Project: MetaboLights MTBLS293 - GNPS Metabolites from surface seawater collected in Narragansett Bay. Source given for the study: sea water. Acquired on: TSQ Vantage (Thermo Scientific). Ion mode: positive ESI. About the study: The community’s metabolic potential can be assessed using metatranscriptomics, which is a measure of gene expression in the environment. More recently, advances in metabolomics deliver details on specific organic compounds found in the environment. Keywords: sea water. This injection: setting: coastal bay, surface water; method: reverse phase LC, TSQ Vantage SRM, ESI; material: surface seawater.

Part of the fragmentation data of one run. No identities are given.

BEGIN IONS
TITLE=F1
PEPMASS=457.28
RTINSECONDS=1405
313.22 49
314.00 11
369.14 27
413.28 6
421.09 12
425.31 9
426.06 6
429.22 12
439.03 11
457.34 100
END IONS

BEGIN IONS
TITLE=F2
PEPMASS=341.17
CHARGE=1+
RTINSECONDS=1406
229.02 13
230.05 8
285.08 100
286.10 96
324.14 7
END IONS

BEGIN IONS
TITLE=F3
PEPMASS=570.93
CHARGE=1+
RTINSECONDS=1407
317.03 38
317.94 17
318.89 100
334.44 7
474.06 6
505.40 8
514.84 9
526.25 11
554.24 29
555.24 19
END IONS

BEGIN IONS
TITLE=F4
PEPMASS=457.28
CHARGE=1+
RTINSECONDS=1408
174.17 6
267.18 3
313.13 59
314.34 7
325.42 7
369.21 25
370.26 5
441.26 10
449.22 3
457.23 100
END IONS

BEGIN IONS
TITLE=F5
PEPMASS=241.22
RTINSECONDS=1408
80.96 40
94.90 33
109.11 61
123.03 39
135.11 67
149.13 52
198.97 21
205.29 44
223.23 100
241.20 64
END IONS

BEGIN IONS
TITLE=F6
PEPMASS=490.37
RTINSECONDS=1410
316.98 31
405.11 46
417.17 45
430.68 46
432.22 39
438.67 56
469.04 28
472.36 48
473.02 100
474.03 30
END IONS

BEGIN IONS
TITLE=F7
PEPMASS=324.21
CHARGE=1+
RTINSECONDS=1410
268.15 24
269.04 100
307.13 7
324.27 3
END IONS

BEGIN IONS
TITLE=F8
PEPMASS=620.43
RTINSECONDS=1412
213.06 14
414.26 24
478.65 13
559.72 18
561.22 15
563.17 14
584.99 16
591.47 17
602.55 33
603.09 100
END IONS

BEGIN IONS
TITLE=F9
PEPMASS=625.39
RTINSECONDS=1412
398.81 32
489.49 32
513.48 81
553.57 58
555.59 49
556.72 45
565.25 34
607.10 66
607.84 64
625.45 100
END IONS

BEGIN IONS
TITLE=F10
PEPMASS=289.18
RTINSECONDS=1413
203.19 29
220.94 63
229.06 18
230.04 16
233.10 100
246.17 19
247.29 22
271.09 71
272.35 22
289.24 69
END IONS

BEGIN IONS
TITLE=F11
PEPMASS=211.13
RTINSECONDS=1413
109.12 3
136.92 14
154.97 100
168.98 3
175.02 3
193.05 60
211.10 9
END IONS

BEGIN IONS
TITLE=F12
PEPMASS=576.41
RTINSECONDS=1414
273.97 4
277.14 12
321.17 5
353.14 7
359.56 4
494.24 4
528.39 6
557.94 5
559.15 100
559.67 3
END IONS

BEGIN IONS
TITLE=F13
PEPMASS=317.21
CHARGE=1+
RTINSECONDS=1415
118.14 4
133.08 5
155.92 5
174.08 8
254.26 22
264.26 7
272.23 14
282.21 23
300.21 100
300.99 4
END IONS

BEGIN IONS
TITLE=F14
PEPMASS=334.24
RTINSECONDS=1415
155.07 21
173.10 27
253.18 30
263.25 22
281.35 30
299.09 100
315.90 23
316.68 50
317.24 98
334.29 41
END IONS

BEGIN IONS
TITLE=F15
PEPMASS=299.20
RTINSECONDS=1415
145.15 9
170.93 11
173.12 12
184.96 10
225.27 13
237.14 9
253.11 92
263.13 41
271.13 11
281.15 100
END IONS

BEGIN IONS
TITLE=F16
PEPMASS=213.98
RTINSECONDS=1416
87.92 25
130.11 20
158.15 34
170.89 23
172.85 100
185.16 31
185.93 13
195.10 38
196.12 14
214.15 73
END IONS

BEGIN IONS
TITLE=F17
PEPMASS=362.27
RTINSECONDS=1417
135.05 24
200.40 24
207.30 24
219.02 31
249.81 38
260.28 96
317.08 41
320.81 100
334.19 23
362.28 62
END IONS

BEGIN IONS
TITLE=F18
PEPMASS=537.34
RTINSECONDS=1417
185.00 20
271.19 26
301.05 20
307.16 26
369.88 28
425.23 33
439.41 41
477.11 37
518.91 32
537.35 100
END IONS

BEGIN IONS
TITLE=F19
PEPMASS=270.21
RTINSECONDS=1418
155.06 25
156.01 31
214.20 10
224.05 5
225.91 73
228.06 19
229.11 4
252.10 100
261.01 6
270.31 34
END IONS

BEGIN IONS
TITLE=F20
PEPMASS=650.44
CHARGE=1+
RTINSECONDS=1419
257.06 39
389.00 72
423.81 33
450.36 72
534.19 100
589.78 44
591.59 52
632.14 71
633.11 45
650.60 50
END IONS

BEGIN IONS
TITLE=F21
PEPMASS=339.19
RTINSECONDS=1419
233.25 25
256.13 100
257.41 21
260.26 18
279.30 30
285.40 13
307.11 20
321.24 64
325.22 15
339.12 24
END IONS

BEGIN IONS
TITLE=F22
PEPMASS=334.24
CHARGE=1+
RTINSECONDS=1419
204.77 24
223.00 17
239.10 12
252.81 11
289.30 14
299.10 11
300.24 64
303.32 22
317.12 100
318.26 52
END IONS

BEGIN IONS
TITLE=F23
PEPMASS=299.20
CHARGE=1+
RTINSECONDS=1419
213.06 19
224.93 16
253.21 42
254.13 100
263.39 15
264.34 31
272.10 14
281.11 46
282.11 99
283.20 15
END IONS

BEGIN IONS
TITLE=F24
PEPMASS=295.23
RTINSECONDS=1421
135.09 7
172.95 3
189.10 6
201.06 5
213.26 4
213.98 5
245.21 7
254.13 5
277.17 100
295.20 11
END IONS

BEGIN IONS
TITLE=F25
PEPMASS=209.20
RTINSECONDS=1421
80.70 9
127.02 78
139.13 13
149.06 21
150.10 13
167.13 9
167.99 9
181.25 28
191.03 88
209.21 100
END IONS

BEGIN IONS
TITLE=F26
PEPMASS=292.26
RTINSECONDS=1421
188.15 6
219.12 100
225.20 7
251.00 19
261.64 8
264.08 4
269.55 4
274.22 16
275.20 10
292.15 28
END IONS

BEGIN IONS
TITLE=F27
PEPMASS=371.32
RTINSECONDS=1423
111.01 10
129.01 30
146.91 53
240.85 32
258.36 11
259.04 100
329.09 10
352.76 11
353.30 31
371.46 26
END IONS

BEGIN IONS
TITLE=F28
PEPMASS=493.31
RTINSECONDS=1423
196.83 8
315.32 15
332.24 10
391.19 19
434.80 9
451.29 15
455.49 23
459.05 10
475.51 19
493.36 100
END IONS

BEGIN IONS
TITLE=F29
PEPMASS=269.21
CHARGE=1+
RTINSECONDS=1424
106.92 16
108.91 3
154.97 50
251.06 100
269.08 4
END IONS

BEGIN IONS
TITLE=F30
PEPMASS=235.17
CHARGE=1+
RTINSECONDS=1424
179.03 39
180.07 100
END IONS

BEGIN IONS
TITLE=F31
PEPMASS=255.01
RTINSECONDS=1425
87.84 100
130.09 31
156.16 7
184.07 7
195.06 10
211.11 11
213.08 15
234.54 9
236.01 8
237.01 47
END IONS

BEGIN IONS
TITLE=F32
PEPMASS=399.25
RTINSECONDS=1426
199.06 30
224.98 4
299.10 100
381.15 4
399.46 7
END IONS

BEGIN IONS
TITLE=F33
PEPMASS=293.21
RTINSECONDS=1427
120.93 100
177.08 13
181.08 8
213.07 17
214.91 8
219.26 8
220.17 5
237.06 7
275.14 14
293.21 11
END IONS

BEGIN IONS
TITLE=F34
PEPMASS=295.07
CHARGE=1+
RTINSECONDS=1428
217.00 100
217.92 38
219.01 5
295.07 21
END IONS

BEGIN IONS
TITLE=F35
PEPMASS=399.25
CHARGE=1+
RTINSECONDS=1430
198.99 29
200.04 13
299.06 77
300.10 100
358.97 9
399.42 3
END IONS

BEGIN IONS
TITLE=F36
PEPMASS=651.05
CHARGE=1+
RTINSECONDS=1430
356.88 21
357.95 13
358.91 100
360.02 5
376.65 7
END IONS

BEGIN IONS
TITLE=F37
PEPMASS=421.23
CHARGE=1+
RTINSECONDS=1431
146.91 20
202.94 8
221.02 8
321.14 100
322.10 29
END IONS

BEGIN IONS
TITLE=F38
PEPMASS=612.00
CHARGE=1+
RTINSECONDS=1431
316.90 100
317.89 34
318.87 17
355.20 4
551.58 6
569.18 4
573.40 3
END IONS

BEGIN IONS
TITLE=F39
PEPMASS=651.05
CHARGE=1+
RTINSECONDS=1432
296.96 5
356.92 100
357.92 51
359.07 21
378.27 14
441.88 5
515.34 5
633.65 7
634.41 5
651.27 12
END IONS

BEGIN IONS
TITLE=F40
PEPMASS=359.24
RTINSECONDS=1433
213.08 4
248.26 5
251.55 4
278.31 8
315.36 4
317.90 20
323.17 19
341.11 26
341.93 7
359.19 100
END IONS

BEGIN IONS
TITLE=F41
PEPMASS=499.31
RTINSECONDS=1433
325.30 23
346.10 34
399.10 100
399.61 22
411.96 25
431.30 51
439.20 21
481.11 40
481.90 36
482.57 22
END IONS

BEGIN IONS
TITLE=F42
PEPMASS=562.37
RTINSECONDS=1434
374.84 20
421.01 24
427.40 22
521.22 27
527.07 25
538.13 52
544.45 100
545.19 54
553.57 37
558.65 21
END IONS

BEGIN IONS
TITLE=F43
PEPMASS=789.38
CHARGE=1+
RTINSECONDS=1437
289.45 41
605.43 99
607.87 19
638.67 6
671.49 30
703.37 15
707.17 7
756.87 14
771.48 100
778.16 70
END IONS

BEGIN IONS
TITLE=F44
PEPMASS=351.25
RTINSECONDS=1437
159.07 7
160.98 16
175.12 18
231.09 15
241.20 37
259.12 100
277.20 7
291.29 7
333.17 61
351.41 17
END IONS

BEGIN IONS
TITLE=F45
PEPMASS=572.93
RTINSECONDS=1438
268.09 5
316.91 40
317.95 17
318.88 100
397.10 6
419.73 4
452.28 6
526.63 5
537.04 5
555.20 9
END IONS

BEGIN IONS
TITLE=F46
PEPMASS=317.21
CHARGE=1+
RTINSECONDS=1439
157.11 13
159.21 17
211.97 18
255.47 14
259.15 19
273.14 62
277.25 15
277.99 22
291.01 26
301.24 100
END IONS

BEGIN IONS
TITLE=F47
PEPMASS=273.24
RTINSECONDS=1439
104.91 11
135.05 14
171.03 14
193.33 10
213.21 12
216.87 14
227.89 100
255.17 66
258.21 16
273.07 32
END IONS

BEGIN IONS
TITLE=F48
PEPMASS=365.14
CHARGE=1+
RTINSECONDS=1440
243.13 100
244.08 19
279.02 25
283.48 23
319.89 21
324.03 30
329.08 22
347.21 71
350.15 25
365.30 56
END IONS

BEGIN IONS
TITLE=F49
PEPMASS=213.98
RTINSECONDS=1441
118.91 11
157.22 9
158.02 16
171.11 9
172.89 100
185.15 18
193.27 17
195.17 37
196.09 16
214.21 72
END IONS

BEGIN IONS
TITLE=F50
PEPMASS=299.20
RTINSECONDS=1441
197.05 23
199.04 20
211.12 19
229.17 16
239.03 11
253.10 44
263.26 21
271.03 13
281.14 100
299.27 16
END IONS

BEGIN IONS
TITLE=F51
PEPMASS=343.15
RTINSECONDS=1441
161.20 8
163.04 100
231.26 8
273.03 8
283.04 13
289.27 8
307.18 11
324.42 23
325.17 96
343.38 34
END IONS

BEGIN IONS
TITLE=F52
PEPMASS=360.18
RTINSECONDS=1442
200.06 11
268.04 8
278.13 21
301.34 8
318.82 100
322.28 8
341.26 22
342.29 34
343.06 49
360.30 59
END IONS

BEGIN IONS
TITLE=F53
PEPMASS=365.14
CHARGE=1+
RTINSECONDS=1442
243.01 94
243.96 49
284.12 100
324.24 30
325.16 61
336.68 21
347.17 52
348.09 71
351.03 23
365.05 46
END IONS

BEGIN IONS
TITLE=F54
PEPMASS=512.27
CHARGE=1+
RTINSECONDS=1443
327.10 37
346.17 39
403.01 34
430.11 80
440.51 52
455.08 54
494.20 71
495.05 100
495.63 38
512.48 58
END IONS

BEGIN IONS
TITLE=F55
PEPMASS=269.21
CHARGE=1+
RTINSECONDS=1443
108.14 9
155.01 30
156.09 31
160.23 15
200.07 8
214.21 8
226.02 100
229.08 12
251.58 18
252.09 100
END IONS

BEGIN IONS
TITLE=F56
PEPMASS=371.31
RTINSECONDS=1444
128.99 36
146.99 56
241.02 31
254.84 9
259.13 100
301.29 8
328.84 9
342.74 10
353.11 32
371.39 27
END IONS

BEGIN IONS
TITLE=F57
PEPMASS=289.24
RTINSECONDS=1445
159.16 27
220.91 100
233.07 85
243.11 38
248.04 30
248.92 21
253.29 29
260.92 21
271.18 68
273.19 43
END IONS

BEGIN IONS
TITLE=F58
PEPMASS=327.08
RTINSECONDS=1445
153.09 12
215.04 20
228.12 7
229.08 7
233.00 14
250.94 10
270.22 9
308.35 7
309.20 43
327.13 100
END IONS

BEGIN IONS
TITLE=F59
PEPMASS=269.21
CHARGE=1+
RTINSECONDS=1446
106.92 14
155.04 51
205.25 3
219.13 3
223.19 5
251.07 100
END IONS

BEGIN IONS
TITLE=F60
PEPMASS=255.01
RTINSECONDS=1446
87.86 100
130.06 25
136.94 9
165.04 9
169.12 9
212.10 12
212.97 10
219.24 9
237.09 41
255.20 22
END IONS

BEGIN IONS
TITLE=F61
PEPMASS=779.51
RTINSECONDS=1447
505.18 4
565.36 7
621.35 5
638.40 4
711.14 4
719.47 49
741.23 4
760.77 13
761.64 4
779.53 100
END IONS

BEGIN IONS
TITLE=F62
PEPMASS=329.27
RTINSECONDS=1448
116.94 100
214.95 4
230.21 4
241.04 4
246.21 3
247.06 3
293.31 16
311.20 20
314.17 7
329.29 20
END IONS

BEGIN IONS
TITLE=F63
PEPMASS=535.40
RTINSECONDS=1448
230.83 14
301.10 16
372.17 20
386.00 30
413.61 17
491.59 17
499.11 26
500.50 16
518.26 58
526.68 100
END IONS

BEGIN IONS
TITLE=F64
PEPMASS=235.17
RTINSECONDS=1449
145.06 3
150.88 3
161.06 4
175.21 3
179.06 100
193.10 7
193.89 3
217.11 19
220.09 4
235.08 15
END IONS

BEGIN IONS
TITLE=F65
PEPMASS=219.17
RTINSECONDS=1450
121.13 12
135.05 41
145.00 10
159.05 8
161.03 7
163.04 100
177.05 26
201.01 22
203.09 88
219.30 50
END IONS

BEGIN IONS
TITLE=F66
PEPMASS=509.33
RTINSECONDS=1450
259.53 16
299.20 18
316.93 12
340.13 12
353.10 14
394.97 13
419.33 13
441.53 14
473.19 35
491.30 100
END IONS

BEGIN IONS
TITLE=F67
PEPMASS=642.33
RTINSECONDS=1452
386.17 27
463.53 27
559.45 25
584.40 61
606.47 62
607.04 51
613.64 28
624.19 100
633.41 32
642.50 68
END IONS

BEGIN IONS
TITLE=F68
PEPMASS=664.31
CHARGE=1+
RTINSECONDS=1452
445.25 26
487.66 23
522.42 21
566.29 100
580.39 18
587.31 19
614.70 27
627.97 17
636.05 82
646.53 55
END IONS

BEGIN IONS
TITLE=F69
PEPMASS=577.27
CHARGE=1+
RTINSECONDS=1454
241.24 9
259.04 10
333.22 9
351.31 43
496.55 4
517.53 5
530.36 4
532.40 5
559.24 100
END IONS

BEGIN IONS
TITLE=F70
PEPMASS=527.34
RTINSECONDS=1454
292.52 42
299.20 39
315.98 36
382.13 42
445.91 38
453.47 35
459.40 45
471.07 46
500.30 38
509.36 100
END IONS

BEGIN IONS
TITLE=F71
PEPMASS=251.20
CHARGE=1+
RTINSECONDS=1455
137.07 61
138.96 54
177.91 20
185.06 100
193.09 18
194.91 35
209.07 16
215.21 13
233.11 46
251.24 36
END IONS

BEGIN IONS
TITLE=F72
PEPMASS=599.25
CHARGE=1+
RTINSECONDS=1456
341.24 13
373.30 41
540.48 4
553.32 7
562.12 4
563.01 12
581.12 100
END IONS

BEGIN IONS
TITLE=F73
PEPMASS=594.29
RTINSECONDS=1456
259.20 18
325.20 6
351.30 15
465.03 5
511.35 7
535.45 7
559.26 100
576.14 10
576.92 7
594.59 10
END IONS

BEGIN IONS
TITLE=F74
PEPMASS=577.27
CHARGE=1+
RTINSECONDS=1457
241.27 15
242.42 9
259.18 14
260.24 8
351.24 39
352.25 14
450.11 7
542.45 6
559.24 100
560.19 78
END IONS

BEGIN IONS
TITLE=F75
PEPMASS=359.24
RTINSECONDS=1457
185.27 8
253.13 4
265.78 4
314.09 6
315.32 6
317.10 6
318.02 18
323.21 6
341.07 36
359.21 100
END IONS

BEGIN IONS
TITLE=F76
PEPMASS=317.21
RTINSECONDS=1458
189.15 9
196.88 8
205.22 7
211.21 7
263.20 6
271.24 10
281.20 7
299.14 100
300.07 10
317.24 20
END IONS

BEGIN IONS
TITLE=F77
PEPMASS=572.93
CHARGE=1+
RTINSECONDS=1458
256.98 3
292.72 4
316.92 31
317.82 13
318.77 100
363.17 5
526.77 4
537.30 6
554.65 4
END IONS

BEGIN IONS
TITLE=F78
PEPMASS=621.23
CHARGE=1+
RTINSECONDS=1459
198.82 18
271.04 49
289.06 73
345.08 100
439.40 15
504.46 14
552.78 15
574.67 19
584.63 32
602.86 27
END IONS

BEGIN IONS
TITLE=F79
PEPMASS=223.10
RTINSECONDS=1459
125.15 3
140.94 4
166.96 4
176.92 100
178.25 3
181.01 5
195.12 7
202.19 13
205.20 7
223.21 19
END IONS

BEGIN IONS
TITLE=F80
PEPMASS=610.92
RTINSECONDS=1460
233.12 30
316.89 43
354.32 92
419.21 51
502.42 25
527.28 33
531.23 27
551.27 100
569.33 29
592.40 66
END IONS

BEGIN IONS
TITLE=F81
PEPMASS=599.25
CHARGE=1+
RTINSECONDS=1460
341.94 9
373.05 14
374.30 34
499.34 5
543.09 6
546.27 5
571.27 7
581.16 14
582.21 100
599.34 5
END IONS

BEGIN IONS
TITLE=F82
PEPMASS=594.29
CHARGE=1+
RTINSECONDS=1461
261.30 14
331.15 15
389.44 23
399.37 23
454.27 24
512.45 27
535.26 15
560.34 100
576.40 18
577.30 54
END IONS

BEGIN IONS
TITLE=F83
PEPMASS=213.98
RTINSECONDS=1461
87.89 12
119.14 7
130.06 10
157.12 7
171.84 5
172.88 100
185.17 8
194.95 21
196.28 18
214.19 27
END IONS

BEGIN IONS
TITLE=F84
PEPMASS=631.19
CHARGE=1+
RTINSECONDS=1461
331.20 11
332.04 9
360.97 6
373.21 10
405.34 17
444.72 8
548.15 7
553.11 8
611.51 7
613.16 100
END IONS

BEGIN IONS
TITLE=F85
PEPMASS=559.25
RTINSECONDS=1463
177.14 51
229.84 77
241.06 100
295.36 81
339.08 53
389.48 49
444.32 63
459.20 53
522.26 90
541.09 66
END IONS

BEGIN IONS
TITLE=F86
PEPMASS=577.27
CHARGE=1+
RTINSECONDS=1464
241.20 18
446.90 24
457.29 22
478.66 34
520.37 22
524.21 19
540.37 18
560.29 23
561.50 100
563.71 23
END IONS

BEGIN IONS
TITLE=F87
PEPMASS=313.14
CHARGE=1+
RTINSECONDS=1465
90.97 17
148.95 41
193.17 4
204.84 100
205.35 5
238.77 18
253.18 4
281.31 4
295.17 21
313.24 27
END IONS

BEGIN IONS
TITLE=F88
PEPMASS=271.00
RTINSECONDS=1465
213.14 3
225.38 4
225.89 100
252.19 3
253.29 11
271.18 8
END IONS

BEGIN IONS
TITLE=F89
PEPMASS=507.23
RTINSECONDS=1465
284.05 100
305.06 11
319.05 40
342.44 14
401.47 15
462.06 14
477.77 12
488.77 55
489.90 11
507.11 22
END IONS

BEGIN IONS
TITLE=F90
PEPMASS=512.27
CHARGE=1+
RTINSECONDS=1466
263.13 20
314.52 18
385.91 21
453.57 23
458.44 25
467.32 17
470.95 31
475.31 27
494.10 81
495.17 100
END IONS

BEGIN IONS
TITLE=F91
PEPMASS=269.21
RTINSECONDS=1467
106.97 20
108.82 4
123.10 3
149.09 3
155.02 49
233.11 8
250.44 3
251.06 100
254.15 3
269.18 8
END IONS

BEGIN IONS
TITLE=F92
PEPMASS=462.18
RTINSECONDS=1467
284.02 85
295.24 7
311.11 100
337.21 7
375.12 5
399.29 5
420.78 4
426.77 4
443.17 11
462.53 18
END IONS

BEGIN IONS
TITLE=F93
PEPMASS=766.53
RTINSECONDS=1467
291.32 11
335.25 15
380.88 21
446.37 10
522.29 12
646.86 10
678.67 11
684.62 9
748.09 18
749.14 100
END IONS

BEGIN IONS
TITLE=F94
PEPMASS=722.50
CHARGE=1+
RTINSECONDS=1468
289.39 9
321.90 8
424.06 8
441.06 7
573.92 7
641.39 7
663.45 8
681.21 12
704.43 27
705.27 100
END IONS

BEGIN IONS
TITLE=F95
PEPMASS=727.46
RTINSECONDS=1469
287.30 10
301.31 6
315.32 5
375.32 10
463.21 10
548.39 6
601.51 9
641.47 45
667.34 7
727.31 100
END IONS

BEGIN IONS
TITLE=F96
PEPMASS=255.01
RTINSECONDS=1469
87.88 100
130.15 21
173.20 10
209.08 11
213.02 21
214.11 9
219.10 16
234.24 14
237.09 50
255.08 17
END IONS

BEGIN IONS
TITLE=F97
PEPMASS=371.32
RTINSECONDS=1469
110.95 9
128.99 59
146.91 61
240.67 23
241.22 7
259.09 100
329.06 7
329.94 8
353.04 26
371.37 43
END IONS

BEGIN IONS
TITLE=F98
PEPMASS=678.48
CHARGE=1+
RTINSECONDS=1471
291.28 5
323.25 4
335.23 9
352.41 5
353.30 5
514.92 5
579.82 5
621.16 21
645.91 4
661.27 100
END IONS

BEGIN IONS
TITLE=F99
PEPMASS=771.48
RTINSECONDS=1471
463.30 30
479.41 19
507.28 58
634.54 13
653.16 13
685.38 42
687.29 16
691.24 25
735.19 75
771.59 100
END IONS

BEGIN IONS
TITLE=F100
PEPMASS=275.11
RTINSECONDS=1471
168.93 12
219.23 9
229.07 27
229.97 9
232.11 10
247.02 13
257.26 20
258.14 8
260.22 33
275.12 100
END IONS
